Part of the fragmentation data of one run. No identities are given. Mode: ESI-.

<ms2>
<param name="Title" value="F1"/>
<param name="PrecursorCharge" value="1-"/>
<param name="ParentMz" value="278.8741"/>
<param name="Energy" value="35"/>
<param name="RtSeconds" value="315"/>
<peak_mz>104.9496 118.1112 186.8207 194.8885 207.8779 222.8835</peak_mz>
<h>11 10 12 100 10 42</h>
</ms2>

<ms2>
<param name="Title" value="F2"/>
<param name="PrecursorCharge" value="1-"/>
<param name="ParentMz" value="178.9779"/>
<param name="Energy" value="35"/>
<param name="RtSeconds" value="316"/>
<peak_mz>44.9977 47.0078 52.9521 53.0540 59.0135 84.9902 90.9241 90.9976 92.9954 94.9925 122.9587 134.8882 134.9872 150.8835 165.9773</peak_mz>
<h>100 23 2 3 4 3 3 42 5 4 3 4 21 3 3</h>
</ms2>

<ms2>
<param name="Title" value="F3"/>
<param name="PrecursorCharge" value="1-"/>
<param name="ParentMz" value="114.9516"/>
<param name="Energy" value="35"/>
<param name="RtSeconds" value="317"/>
<peak_mz>41.9982 44.9978 47.0020 59.0803 68.0749 68.9953 68.9971 71.0135 97.9307 114.9509</peak_mz>
<h>8 14 13 4 5 18 5 10 30 100</h>
</ms2>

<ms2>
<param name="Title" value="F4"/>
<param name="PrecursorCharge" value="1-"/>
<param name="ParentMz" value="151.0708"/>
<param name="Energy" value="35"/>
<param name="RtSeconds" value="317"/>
<peak_mz>40.9413 44.9978 86.0508 88.0665 94.9567 106.0770 117.9322 147.9158 151.0702</peak_mz>
<h>3 9 44 100 3 76 4 3 14</h>
</ms2>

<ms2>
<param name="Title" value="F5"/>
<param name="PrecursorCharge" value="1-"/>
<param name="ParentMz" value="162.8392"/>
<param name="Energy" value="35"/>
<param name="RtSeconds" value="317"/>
<peak_mz>44.9977 56.9759 59.0135 91.0653 118.9180 118.9920 134.9135 162.8384</peak_mz>
<h>86 20 16 17 59 100 37 71</h>
</ms2>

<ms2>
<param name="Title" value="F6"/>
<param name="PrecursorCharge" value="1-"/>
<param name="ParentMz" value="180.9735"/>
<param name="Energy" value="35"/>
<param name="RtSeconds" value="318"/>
<peak_mz>44.9977 49.0035 59.0134 68.9954 90.9038 92.9194 92.9932 112.9850 121.0287 136.9089 136.9828</peak_mz>
<h>100 28 2 4 7 28 49 5 3 3 21</h>
</ms2>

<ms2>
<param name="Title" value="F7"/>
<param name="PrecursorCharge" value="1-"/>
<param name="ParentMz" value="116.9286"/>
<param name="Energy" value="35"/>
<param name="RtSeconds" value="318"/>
<peak_mz>59.0134 71.0497 73.0290 99.9252 116.9279</peak_mz>
<h>2 2 15 100 56</h>
</ms2>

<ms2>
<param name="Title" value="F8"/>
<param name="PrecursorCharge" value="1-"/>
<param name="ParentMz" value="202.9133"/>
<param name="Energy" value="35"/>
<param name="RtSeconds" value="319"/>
<peak_mz>41.9981 44.9978 60.9897 69.0511 75.0047 152.9877 161.1642 179.8461</peak_mz>
<h>63 100 54 62 71 61 56 72</h>
</ms2>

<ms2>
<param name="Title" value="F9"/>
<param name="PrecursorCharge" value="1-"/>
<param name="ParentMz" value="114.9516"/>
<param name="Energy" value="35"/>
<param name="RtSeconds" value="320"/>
<peak_mz>41.0383 41.9982 44.9979 47.0020 68.9953 71.0135 97.9307 99.1340 114.9510</peak_mz>
<h>4 10 9 16 20 9 34 5 100</h>
</ms2>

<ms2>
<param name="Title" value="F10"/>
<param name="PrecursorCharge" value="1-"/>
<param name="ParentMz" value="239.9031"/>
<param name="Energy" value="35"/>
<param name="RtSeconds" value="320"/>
<peak_mz>43.4857 59.4138 64.5827 72.6735 137.0504 149.5280 149.5782 149.5870 149.5953 149.6040 149.6133 149.6230 149.6325 149.6409 149.6501 149.6588 178.2950</peak_mz>
<h>11 12 11 11 13 13 12 19 20 40 83 100 64 27 20 20 27</h>
</ms2>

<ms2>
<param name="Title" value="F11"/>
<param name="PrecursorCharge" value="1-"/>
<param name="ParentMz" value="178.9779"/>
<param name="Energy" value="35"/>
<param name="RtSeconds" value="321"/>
<peak_mz>43.0292 44.9977 47.0079 84.9904 90.9976 94.9925 134.9872 141.8892</peak_mz>
<h>3 100 23 5 41 4 19 3</h>
</ms2>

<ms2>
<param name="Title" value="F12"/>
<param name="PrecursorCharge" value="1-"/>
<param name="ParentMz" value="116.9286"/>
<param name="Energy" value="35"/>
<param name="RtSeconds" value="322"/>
<peak_mz>59.0133 71.0497 73.0290 99.9252 116.9279</peak_mz>
<h>4 2 14 100 56</h>
</ms2>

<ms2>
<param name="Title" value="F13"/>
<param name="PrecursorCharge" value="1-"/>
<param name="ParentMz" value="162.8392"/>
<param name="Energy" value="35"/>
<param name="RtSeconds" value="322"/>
<peak_mz>44.9977 118.9179 118.9919 134.9134 145.8905 160.1813 162.8382</peak_mz>
<h>81 68 100 35 22 21 75</h>
</ms2>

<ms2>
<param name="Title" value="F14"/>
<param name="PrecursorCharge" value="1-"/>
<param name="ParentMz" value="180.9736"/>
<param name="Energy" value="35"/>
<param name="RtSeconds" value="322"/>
<peak_mz>44.9977 49.0035 68.9953 90.9039 92.9194 92.9932 112.9850 136.9828</peak_mz>
<h>100 33 7 5 33 55 6 21</h>
</ms2>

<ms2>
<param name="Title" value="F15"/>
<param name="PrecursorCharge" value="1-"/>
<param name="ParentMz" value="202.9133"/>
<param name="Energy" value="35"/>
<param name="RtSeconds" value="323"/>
<peak_mz>41.0146 44.9978 69.9834 75.0048</peak_mz>
<h>41 87 45 100</h>
</ms2>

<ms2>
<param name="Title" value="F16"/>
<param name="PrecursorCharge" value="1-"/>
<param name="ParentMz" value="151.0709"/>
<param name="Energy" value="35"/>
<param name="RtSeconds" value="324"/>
<peak_mz>44.9978 86.0509 88.0665 106.0770 151.0702</peak_mz>
<h>6 38 100 69 6</h>
</ms2>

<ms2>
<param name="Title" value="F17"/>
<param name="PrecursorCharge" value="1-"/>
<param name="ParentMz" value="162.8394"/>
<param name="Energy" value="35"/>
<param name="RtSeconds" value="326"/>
<peak_mz>41.9747 44.9977 52.9595 87.0448 89.0279 92.9953 109.9275 118.9179 118.9919 134.9130 162.8385</peak_mz>
<h>13 58 15 19 15 41 14 50 100 56 81</h>
</ms2>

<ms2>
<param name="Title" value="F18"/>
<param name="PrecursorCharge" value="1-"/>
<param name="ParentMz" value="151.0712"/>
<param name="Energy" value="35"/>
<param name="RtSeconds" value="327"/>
<peak_mz>44.9978 54.9548 56.0070 65.9563 77.0842 86.0509 88.0665 89.9024 106.0770 115.8521 151.0704</peak_mz>
<h>6 3 4 3 3 40 100 3 76 3 8</h>
</ms2>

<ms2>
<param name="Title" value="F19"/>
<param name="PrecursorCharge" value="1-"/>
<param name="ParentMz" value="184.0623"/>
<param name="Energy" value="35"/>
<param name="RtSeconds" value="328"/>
<peak_mz>41.9981 44.9978 85.9994 87.0447 98.0241 99.0275 116.9280 117.0552 140.8991</peak_mz>
<h>36 33 28 56 100 67 84 40 28</h>
</ms2>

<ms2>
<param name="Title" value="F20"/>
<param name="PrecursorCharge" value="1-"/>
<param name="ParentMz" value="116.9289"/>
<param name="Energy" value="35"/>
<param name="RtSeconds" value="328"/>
<peak_mz>59.0134 71.0498 73.0290 87.0446 99.9252 116.9279</peak_mz>
<h>3 3 13 3 100 54</h>
</ms2>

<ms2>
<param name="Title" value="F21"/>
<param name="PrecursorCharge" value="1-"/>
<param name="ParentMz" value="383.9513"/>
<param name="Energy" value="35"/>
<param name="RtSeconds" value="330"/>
<peak_mz>79.9569 150.0553 176.8970 187.9823 204.8919 205.9929 229.9928 230.0119 231.9721 232.0084 248.0033 249.0052 257.9874 260.0032 275.9980 303.9932 309.9501</peak_mz>
<h>2 75 8 2 11 6 19 37 4 10 100 3 2 22 17 33 2</h>
</ms2>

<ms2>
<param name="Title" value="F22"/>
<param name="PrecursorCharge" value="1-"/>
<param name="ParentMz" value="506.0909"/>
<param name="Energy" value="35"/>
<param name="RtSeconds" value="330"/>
<peak_mz>150.0553 230.0118 231.0149 275.9274</peak_mz>
<h>31 100 2 2</h>
</ms2>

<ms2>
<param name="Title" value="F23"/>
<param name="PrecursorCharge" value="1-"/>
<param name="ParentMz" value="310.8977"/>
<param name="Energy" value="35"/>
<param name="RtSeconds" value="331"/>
<peak_mz>160.8414</peak_mz>
<h>100</h>
</ms2>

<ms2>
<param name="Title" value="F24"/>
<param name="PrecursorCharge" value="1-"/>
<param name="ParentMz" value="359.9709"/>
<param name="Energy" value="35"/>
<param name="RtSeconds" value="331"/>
<peak_mz>79.9568 107.0370 150.0553 151.0585 164.9167 230.0118 280.0123</peak_mz>
<h>3 3 100 2 9 31 2</h>
</ms2>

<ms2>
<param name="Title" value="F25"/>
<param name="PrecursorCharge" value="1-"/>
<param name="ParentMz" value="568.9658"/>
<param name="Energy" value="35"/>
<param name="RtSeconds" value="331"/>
<peak_mz>150.0554 186.1871 230.0119 241.1809 248.0035 293.9536 295.1996 309.9495 318.1281 327.9603 363.0444 365.0607 366.0644 381.0280 381.0557 381.0844 382.0576 400.4335 409.0511 410.0535 412.7633 489.0072</peak_mz>
<h>8 2 14 2 6 3 2 22 2 10 5 33 2 3 85 2 4 2 100 4 2 5</h>
</ms2>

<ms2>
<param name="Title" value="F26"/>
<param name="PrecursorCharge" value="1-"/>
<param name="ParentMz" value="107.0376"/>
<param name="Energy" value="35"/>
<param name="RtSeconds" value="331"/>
<peak_mz>42.8867 44.9978 49.4228 50.2815 50.7275 55.7421 61.4996 75.4883 86.7009 107.0370</peak_mz>
<h>21 41 21 23 21 23 23 24 21 100</h>
</ms2>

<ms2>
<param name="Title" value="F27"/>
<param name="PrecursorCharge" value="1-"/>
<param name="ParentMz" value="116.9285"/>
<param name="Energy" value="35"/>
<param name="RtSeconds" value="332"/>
<peak_mz>59.0134 71.0498 73.0290 99.9252 116.9279</peak_mz>
<h>3 3 12 100 58</h>
</ms2>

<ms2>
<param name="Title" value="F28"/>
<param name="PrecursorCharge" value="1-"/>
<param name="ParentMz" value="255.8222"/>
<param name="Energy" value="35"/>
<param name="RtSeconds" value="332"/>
<peak_mz>83.8982 112.0676 134.0322 184.8760 187.1657 200.1147 219.8444</peak_mz>
<h>9 11 11 15 11 10 100</h>
</ms2>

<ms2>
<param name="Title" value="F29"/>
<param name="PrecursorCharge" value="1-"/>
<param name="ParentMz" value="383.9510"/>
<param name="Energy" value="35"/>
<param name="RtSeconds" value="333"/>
<peak_mz>79.9570 113.0235 150.0553 151.0586 160.9026 169.8780 176.8970 197.8727 204.8917 205.9931 215.8834 229.9927 230.0119 231.9720 232.0086 248.0032 249.0049 257.9875 260.0031 275.9980 303.9931</peak_mz>
<h>2 2 76 3 2 4 11 4 12 6 3 14 34 5 11 100 2 2 23 21 34</h>
</ms2>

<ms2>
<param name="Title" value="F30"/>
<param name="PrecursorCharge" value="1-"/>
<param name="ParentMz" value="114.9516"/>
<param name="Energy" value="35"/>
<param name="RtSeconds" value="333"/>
<peak_mz>41.9982 44.9978 47.0020 61.9293 68.9953 71.0135 97.9307 114.9510</peak_mz>
<h>8 9 14 6 46 9 42 100</h>
</ms2>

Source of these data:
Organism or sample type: Homo sapiens
MS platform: Thermo Orbitrap Fusion Lumos Tribrid
Run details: method: reversed-phase negative; treatment: CD19 CAR T cell therapy; material: bone marrow serum; clinical group: leukemia, short-term responder to CD19 CAR T therapy; time: day 28 after CAR T infusion; sample source: Bone marrow serum
Dataset: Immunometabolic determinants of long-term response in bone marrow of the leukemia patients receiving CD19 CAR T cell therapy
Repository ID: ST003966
